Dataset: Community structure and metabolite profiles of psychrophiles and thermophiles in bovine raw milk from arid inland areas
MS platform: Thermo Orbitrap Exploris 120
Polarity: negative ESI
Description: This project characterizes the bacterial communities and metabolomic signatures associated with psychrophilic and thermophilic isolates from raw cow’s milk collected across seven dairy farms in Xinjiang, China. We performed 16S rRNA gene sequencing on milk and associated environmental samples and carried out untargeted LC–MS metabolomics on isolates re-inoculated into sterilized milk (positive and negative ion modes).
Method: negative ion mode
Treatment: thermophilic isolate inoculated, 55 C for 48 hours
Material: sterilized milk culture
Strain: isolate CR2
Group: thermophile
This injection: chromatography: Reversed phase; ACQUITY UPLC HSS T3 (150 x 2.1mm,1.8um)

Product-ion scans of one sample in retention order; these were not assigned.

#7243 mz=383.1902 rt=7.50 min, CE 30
No.;m/z;Abundance
1;84.9389;25
2;85.9390;6
3;86.9548;1
4;99.9260;9
5;100.9338;28
6;101.9341;7
7;116.9289;100
8;117.9290;31
9;118.9267;2
10;127.9577;1
11;297.2420;2
12;311.2086;1
13;321.1900;7
14;322.1933;9
15;337.3475;8
16;338.3542;2
17;339.2004;19
18;340.2030;28
19;341.2030;3
20;365.1804;3
21;366.1815;5
22;383.1900;67

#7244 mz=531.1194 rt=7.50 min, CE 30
No.;m/z;Abundance
1;116.9289;5
2;199.8516;4
3;200.8599;7
4;244.8314;100
5;245.8308;10
6;246.8469;3
7;248.8628;3
8;259.8183;50
9;260.8253;33
10;261.8300;5
11;277.8297;7
12;394.2043;20
13;395.1974;8
14;396.1927;4
15;435.2694;3
16;467.1054;7
17;477.0855;3
18;495.0988;12
19;512.1733;4
20;513.0935;3
21;513.1746;5
22;531.1158;12

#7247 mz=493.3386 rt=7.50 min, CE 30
No.;m/z;Abundance
1;79.9312;1
2;125.8285;1
3;175.1175;1
4;283.2649;70
5;284.2688;4
6;433.2658;10
7;434.1997;2
8;434.2662;100
9;435.2641;94
10;436.2641;9

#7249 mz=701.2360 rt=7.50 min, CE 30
No.;m/z;Abundance
1;78.9592;3
2;99.9265;2
3;110.9857;1
4;114.9344;2
5;116.9289;100
6;117.9290;4
7;152.9964;4
8;253.2180;3
9;255.2340;4
10;267.2344;2
11;281.2494;14
12;282.2536;3
13;283.2638;9
14;284.2693;4
15;355.3182;2
16;367.3589;3
17;368.3645;3
18;513.1693;2
19;654.6121;6
20;655.3329;7
21;655.6132;2
22;683.2248;2

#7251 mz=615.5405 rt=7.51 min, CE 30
No.;m/z;Abundance
1;73.2475;96
2;83.7524;93
3;176.1385;100

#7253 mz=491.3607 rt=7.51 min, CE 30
No.;m/z;Abundance
1;88.8467;88
2;99.6405;85
3;100.1648;81
4;126.5288;77
5;136.7451;79
6;197.9587;72
7;420.1074;100

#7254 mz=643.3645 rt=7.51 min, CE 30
No.;m/z;Abundance
1;79.8684;80
2;121.1461;98
3;320.7728;94
4;567.1037;100
